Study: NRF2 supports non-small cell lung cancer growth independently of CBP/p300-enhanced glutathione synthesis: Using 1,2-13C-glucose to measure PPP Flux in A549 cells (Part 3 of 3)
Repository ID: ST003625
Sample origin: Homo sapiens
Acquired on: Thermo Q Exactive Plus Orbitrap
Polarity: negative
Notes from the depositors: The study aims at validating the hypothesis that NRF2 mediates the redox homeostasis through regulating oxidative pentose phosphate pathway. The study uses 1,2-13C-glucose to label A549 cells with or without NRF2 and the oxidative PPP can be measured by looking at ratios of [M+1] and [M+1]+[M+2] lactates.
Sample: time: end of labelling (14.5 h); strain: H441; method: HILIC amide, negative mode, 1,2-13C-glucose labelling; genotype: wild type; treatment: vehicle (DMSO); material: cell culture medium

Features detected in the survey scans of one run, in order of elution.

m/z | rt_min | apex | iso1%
102.009 | 0.13 | 2.7e5 | -
141.019 | 0.13 | 2.5e5 | -
134.035 | 0.13 | 2.1e5 | -
143.034 | 0.13 | 1.0e5 | -
66.009 | 0.14 | 1.5e6 | -
85.003 | 0.14 | 1.4e6 | -
94.979 | 0.14 | 1.4e6 | -
96.008 | 0.14 | 1.3e6 | -
75.008 | 0.14 | 1.3e6 | -
112.014 | 0.14 | 1.1e6 | -
87.008 | 0.14 | 9.9e5 | -
111.019 | 0.14 | 9.9e5 | -
86.023 | 0.14 | 9.5e5 | -
112.003 | 0.14 | 9.1e5 | -
99.008 | 0.14 | 8.3e5 | -
71.013 | 0.14 | 7.7e5 | -
109.003 | 0.14 | 7.2e5 | -
95.024 | 0.14 | 6.8e5 | -
72.008 | 0.14 | 6.6e5 | -
97.003 | 0.14 | 6.1e5 | -
108.019 | 0.14 | 5.8e5 | -
100.998 | 0.14 | 5.7e5 | -
110.024 | 0.14 | 5.6e5 | -
122.024 | 0.14 | 5.0e5 | -
127.014 | 0.14 | 4.8e5 | -
109.040 | 0.14 | 4.8e5 | -
124.014 | 0.14 | 4.6e5 | -
84.019 | 0.14 | 4.6e5 | -
122.035 | 0.14 | 4.4e5 | -
85.028 | 0.14 | 4.1e5 | -
100.987 | 0.14 | 4.0e5 | -
123.019 | 0.14 | 3.9e5 | -
138.019 | 0.14 | 3.8e5 | -
111.008 | 0.14 | 3.7e5 | -
82.029 | 0.14 | 3.4e5 | -
96.019 | 0.14 | 3.2e5 | -
93.033 | 0.14 | 3.1e5 | -
125.035 | 0.14 | 3.1e5 | -
121.003 | 0.14 | 2.9e5 | -
107.024 | 0.14 | 2.9e5 | -
